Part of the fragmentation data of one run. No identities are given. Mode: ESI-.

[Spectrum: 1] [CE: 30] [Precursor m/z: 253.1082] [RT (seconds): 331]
209.1548: 100
171.1031: 20
77.9681: 16
$$$$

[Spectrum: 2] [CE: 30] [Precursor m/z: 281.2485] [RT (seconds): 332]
281.2487: 100
237.1861: 1
$$$$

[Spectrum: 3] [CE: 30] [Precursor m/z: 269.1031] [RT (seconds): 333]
269.2486: 100
269.2204: 3
269.3240: 1
269.1728: 1
$$$$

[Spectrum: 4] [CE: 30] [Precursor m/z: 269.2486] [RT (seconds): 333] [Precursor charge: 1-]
269.2485: 100
269.2199: 3
269.1726: 1
269.3240: 1
$$$$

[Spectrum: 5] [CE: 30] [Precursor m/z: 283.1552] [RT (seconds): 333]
283.2643: 100
283.1989: 1
283.3466: 1
$$$$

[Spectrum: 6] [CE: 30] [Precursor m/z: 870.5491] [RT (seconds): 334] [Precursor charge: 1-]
255.2328: 100
295.2642: 71
279.2339: 56
224.0705: 45
132.1039: 45
$$$$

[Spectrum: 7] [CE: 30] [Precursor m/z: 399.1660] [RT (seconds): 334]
59.0139: 100
169.9758: 37
96.8708: 37
119.1129: 37
295.0642: 35
239.8185: 33
140.1752: 30
$$$$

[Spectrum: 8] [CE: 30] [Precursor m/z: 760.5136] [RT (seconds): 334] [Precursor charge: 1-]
311.2218: 100
269.2502: 53
760.5048: 39
180.1553: 22
293.2132: 22
158.9752: 18
$$$$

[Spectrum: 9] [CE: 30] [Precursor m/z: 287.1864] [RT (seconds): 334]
59.0138: 100
227.9735: 14
203.9737: 11
142.1048: 4
$$$$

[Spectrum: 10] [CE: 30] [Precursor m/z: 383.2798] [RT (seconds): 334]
383.2837: 100
135.9830: 30
136.0771: 25
333.2035: 24
$$$$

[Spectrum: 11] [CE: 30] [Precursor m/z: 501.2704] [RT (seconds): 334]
59.0139: 100
87.0090: 31
260.8311: 30
128.9600: 28
$$$$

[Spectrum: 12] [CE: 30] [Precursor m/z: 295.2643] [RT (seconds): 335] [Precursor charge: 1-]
295.2643: 100
295.3521: 1
295.1764: 1
$$$$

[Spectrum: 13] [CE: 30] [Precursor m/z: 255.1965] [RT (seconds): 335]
255.1981: 100
73.0954: 6
$$$$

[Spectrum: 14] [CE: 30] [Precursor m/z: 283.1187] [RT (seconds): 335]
283.2643: 100
283.1979: 1
282.2528: 1
283.3468: 1
283.3292: 1
283.1902: 1
$$$$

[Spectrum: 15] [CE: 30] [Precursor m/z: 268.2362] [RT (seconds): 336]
268.2367: 100
51.0614: 26
81.9670: 22
95.1247: 21
74.1037: 21
$$$$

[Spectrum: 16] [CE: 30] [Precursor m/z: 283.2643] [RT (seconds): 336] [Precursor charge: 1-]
283.2643: 100
283.1988: 1
283.3468: 1
283.3280: 1
283.1844: 1
$$$$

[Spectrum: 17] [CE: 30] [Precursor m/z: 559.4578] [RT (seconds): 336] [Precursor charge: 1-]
347.8387: 100
186.3841: 98
60.3589: 93
91.3771: 91
302.1191: 83
215.3400: 81
187.4068: 77
$$$$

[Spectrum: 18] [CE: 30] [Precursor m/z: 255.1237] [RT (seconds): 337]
87.0087: 100
255.1260: 80
$$$$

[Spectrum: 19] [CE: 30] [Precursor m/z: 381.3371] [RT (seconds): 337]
381.3390: 100
465.1715: 19
930.2679: 18
461.6901: 17
$$$$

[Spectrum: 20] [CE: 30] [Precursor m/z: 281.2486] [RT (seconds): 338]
281.2487: 100
281.1826: 1
281.3299: 1
281.3131: 1
$$$$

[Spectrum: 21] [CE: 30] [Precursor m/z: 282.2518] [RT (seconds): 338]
282.2520: 100
64.1651: 6
260.2242: 6
89.1512: 6
159.6147: 5
51.5052: 5
127.4130: 5
$$$$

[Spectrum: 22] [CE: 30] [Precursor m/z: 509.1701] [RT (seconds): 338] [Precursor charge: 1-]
493.1403: 100
425.0756: 39
509.1719: 27
293.0708: 17
482.2748: 7
494.1391: 6
316.7870: 6
$$$$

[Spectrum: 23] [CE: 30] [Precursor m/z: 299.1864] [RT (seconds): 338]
299.1898: 100
59.0139: 96
217.0040: 90
87.0090: 64
125.0587: 35
58.9700: 31
76.9176: 29
$$$$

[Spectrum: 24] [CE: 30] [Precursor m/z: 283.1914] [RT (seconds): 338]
283.2643: 100
283.3467: 1
283.1982: 1
283.3294: 1
$$$$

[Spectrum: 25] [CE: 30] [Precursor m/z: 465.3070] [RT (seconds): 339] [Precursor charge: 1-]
59.0138: 100
163.0574: 29
204.9051: 27
235.6955: 27
168.7003: 26
52.4552: 25
$$$$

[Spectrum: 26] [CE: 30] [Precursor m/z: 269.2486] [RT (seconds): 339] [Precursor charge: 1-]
269.2496: 100
72.9932: 4
$$$$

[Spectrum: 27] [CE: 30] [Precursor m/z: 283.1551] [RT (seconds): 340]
283.2645: 100
283.1979: 1
283.3466: 1
283.3297: 1
283.1864: 1
$$$$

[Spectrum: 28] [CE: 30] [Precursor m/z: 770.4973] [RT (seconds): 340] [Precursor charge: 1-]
281.2503: 100
291.1965: 85
209.1178: 55
770.4986: 53
375.1142: 43
151.1149: 39
360.1483: 38
526.4860: 36
181.1242: 36
125.0089: 36
488.6607: 35
488.5790: 35
316.9879: 33
$$$$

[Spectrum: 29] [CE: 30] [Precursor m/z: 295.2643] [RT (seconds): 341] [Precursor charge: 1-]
295.2644: 100
295.3520: 1
295.3345: 1
$$$$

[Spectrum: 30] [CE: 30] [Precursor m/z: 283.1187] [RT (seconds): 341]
283.2643: 100
282.2517: 1
283.3463: 1
283.3297: 1
$$$$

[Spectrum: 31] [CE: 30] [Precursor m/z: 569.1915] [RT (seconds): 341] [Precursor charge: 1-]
493.1382: 100
509.1696: 50
425.0775: 39
283.2638: 20
61.9885: 15
102.1260: 14
$$$$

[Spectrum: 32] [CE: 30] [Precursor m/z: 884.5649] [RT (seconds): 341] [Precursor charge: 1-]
267.2326: 100
269.2475: 92
317.2132: 49
168.0437: 28
281.2484: 21
424.4060: 20
241.1119: 18
$$$$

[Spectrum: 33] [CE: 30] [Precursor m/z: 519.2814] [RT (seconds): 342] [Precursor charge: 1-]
59.0138: 100
87.0090: 62
455.1355: 58
113.0613: 57
434.3719: 51
$$$$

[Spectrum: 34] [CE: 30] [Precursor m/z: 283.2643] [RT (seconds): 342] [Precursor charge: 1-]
283.2643: 100
283.1990: 1
283.3474: 1
$$$$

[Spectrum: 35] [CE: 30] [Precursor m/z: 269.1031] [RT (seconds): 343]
145.0142: 100
133.9426: 96
157.1054: 91
147.1619: 89
$$$$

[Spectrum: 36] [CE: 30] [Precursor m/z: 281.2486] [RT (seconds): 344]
281.2486: 100
237.1861: 1
$$$$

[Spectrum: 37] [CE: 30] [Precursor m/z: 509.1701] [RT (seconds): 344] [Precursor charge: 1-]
493.1396: 100
425.0789: 44
509.1704: 21
293.0702: 14
243.8126: 8
$$$$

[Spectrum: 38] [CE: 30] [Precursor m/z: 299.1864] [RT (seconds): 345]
299.1883: 100
217.0031: 75
59.0139: 53
87.0089: 48
75.9317: 25
$$$$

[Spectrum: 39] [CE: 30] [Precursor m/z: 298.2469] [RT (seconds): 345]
298.2471: 100
217.0046: 55
59.0140: 37
276.2690: 24
230.8399: 24
$$$$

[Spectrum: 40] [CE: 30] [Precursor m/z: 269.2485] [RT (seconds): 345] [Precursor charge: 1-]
269.2492: 100
212.2405: 4
$$$$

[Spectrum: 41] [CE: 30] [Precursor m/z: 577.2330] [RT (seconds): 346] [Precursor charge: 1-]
561.2001: 100
493.1397: 52
410.0459: 32
77.0546: 30
120.0055: 29
$$$$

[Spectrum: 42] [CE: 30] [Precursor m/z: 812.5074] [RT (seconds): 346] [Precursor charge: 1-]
283.2656: 100
812.5187: 54
281.2476: 36
297.7044: 27
$$$$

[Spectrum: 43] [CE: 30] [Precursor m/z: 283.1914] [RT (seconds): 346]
283.2643: 100
283.3466: 1
283.1987: 1
283.1842: 1
283.3291: 1
$$$$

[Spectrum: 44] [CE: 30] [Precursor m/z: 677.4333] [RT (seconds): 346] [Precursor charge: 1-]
677.4254: 100
103.3987: 18
614.6542: 17
155.5963: 17
121.2794: 16
268.1200: 16
124.3263: 15
$$$$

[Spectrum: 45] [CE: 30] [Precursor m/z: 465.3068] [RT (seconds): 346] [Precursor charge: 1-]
59.0139: 100
61.9883: 45
407.0321: 28
243.8367: 27
236.8421: 25
60.9215: 24
$$$$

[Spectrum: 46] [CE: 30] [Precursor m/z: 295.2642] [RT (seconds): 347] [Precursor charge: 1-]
295.2644: 100
295.1762: 1
295.3515: 1
$$$$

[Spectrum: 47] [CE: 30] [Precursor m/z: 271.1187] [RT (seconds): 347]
271.1206: 100
227.1309: 27
183.1018: 22
87.0092: 18
59.0141: 18
246.7466: 17
159.9473: 17
$$$$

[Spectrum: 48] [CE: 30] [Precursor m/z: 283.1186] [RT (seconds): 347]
283.2642: 100
283.1981: 1
283.3469: 1
282.2523: 1
283.3281: 1
$$$$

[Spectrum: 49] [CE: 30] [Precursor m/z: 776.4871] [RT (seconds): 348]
281.2481: 100
315.1974: 86
271.2091: 29
140.0120: 20
301.2180: 17
83.0594: 14
$$$$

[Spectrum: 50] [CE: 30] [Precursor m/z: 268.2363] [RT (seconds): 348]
268.2382: 100
67.0852: 27
231.0591: 26
201.0543: 25
90.0870: 24
$$$$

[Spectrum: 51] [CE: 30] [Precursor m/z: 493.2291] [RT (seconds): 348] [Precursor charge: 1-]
59.0140: 100
336.2240: 47
61.9884: 47
99.0448: 44
75.0681: 40
$$$$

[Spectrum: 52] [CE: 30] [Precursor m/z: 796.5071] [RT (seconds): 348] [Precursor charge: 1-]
301.2175: 100
257.2286: 22
110.9856: 7
447.7510: 6
$$$$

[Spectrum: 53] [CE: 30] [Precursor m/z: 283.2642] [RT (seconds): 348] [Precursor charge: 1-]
283.2643: 100
283.1992: 1
283.3467: 1
$$$$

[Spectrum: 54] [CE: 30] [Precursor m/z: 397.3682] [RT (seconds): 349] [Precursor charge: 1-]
397.3735: 100
112.4859: 12
$$$$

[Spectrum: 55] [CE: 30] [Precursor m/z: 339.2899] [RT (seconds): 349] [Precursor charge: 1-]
339.2931: 100
127.6387: 11
112.4570: 10
67.6074: 9
240.1084: 9
53.6651: 9
72.8456: 9
148.9419: 9
$$$$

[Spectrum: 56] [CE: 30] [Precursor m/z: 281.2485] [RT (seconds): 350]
281.2485: 100
237.1856: 1
$$$$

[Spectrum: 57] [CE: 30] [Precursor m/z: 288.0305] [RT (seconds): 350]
59.0138: 100
227.9725: 13
203.9725: 13
185.9630: 6
228.9823: 3
$$$$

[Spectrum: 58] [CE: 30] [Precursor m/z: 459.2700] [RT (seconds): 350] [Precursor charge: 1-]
295.2639: 100
377.2677: 65
59.0138: 53
141.0170: 27
283.2695: 8
143.0704: 7
$$$$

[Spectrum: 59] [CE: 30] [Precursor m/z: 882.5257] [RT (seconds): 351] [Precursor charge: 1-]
301.2170: 100
299.2017: 28
808.5286: 27
255.2125: 22
267.2350: 21
281.2503: 19
168.0437: 16
257.2286: 14
302.2218: 10
224.0704: 9
319.2290: 8
526.2885: 8
787.5635: 7
$$$$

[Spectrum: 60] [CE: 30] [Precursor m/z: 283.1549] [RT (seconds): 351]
283.2641: 100
283.1984: 1
283.3469: 1
$$$$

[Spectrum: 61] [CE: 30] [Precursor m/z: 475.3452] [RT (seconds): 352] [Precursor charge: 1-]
295.2639: 100
59.0136: 11
58.9190: 5
$$$$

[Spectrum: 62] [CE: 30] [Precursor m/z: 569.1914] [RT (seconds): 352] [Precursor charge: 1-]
493.1368: 100
509.1705: 57
425.0792: 34
283.2636: 15
451.0603: 14
292.8124: 13
$$$$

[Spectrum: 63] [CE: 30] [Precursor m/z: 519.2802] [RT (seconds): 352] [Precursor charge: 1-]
59.0136: 100
97.0656: 65
108.4815: 50
198.3621: 50
59.5191: 46
$$$$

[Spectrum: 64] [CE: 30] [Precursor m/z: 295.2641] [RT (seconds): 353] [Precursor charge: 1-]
295.2643: 100
295.3520: 1
295.1767: 1
295.1946: 1
$$$$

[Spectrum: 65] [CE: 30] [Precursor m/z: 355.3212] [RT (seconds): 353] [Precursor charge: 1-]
355.3248: 100
309.3164: 12
59.0139: 10
295.2667: 8
63.0681: 7
$$$$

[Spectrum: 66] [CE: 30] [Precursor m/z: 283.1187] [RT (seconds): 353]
283.2643: 100
283.1989: 1
283.3467: 1
282.2531: 1
283.1841: 1
$$$$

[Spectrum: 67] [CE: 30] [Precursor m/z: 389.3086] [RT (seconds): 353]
59.0138: 100
151.4003: 8
99.0449: 8
68.1381: 7
240.3770: 7
57.0347: 6
67.3643: 6
170.3564: 5
$$$$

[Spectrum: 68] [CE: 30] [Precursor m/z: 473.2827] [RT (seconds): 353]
473.2840: 100
59.0139: 22
87.0088: 11
61.9884: 7
113.0612: 6
149.8849: 6
369.0516: 6
98.9488: 6
$$$$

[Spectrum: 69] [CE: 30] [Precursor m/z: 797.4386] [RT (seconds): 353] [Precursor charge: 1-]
302.2203: 100
301.2166: 90
303.2242: 42
257.2286: 27
258.2289: 19
710.7682: 18
281.2476: 17
322.7211: 16
$$$$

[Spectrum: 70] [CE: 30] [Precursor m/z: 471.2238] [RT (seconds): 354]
59.0136: 100
466.0072: 59
50.8981: 58
335.6622: 58
$$$$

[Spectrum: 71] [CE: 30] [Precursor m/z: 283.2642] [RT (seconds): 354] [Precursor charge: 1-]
283.2642: 100
283.1991: 1
283.3465: 1
283.1840: 1
283.3293: 1
$$$$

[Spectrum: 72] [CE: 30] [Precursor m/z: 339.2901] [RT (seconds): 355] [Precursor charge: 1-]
339.2899: 100
59.0139: 9
$$$$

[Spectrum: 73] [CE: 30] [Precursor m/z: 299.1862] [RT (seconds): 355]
299.1896: 100
217.0036: 82
87.0086: 73
59.0139: 67
85.1124: 30
281.2127: 29
$$$$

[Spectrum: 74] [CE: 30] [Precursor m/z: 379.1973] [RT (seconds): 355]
283.2648: 100
59.0137: 41
56.2094: 37
107.4148: 36
75.5393: 35
294.3366: 33
106.5795: 31
$$$$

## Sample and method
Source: Caenorhabditis elegans
MS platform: Thermo Orbitrap ID-X Tribrid
Material: whole worms (day 1 adults)
Time: day 1 adult
Medium: NGM plates with OP50, 51 mM NaCl
Method: negative mode lipidomics, C18
Genotype: wild type
Run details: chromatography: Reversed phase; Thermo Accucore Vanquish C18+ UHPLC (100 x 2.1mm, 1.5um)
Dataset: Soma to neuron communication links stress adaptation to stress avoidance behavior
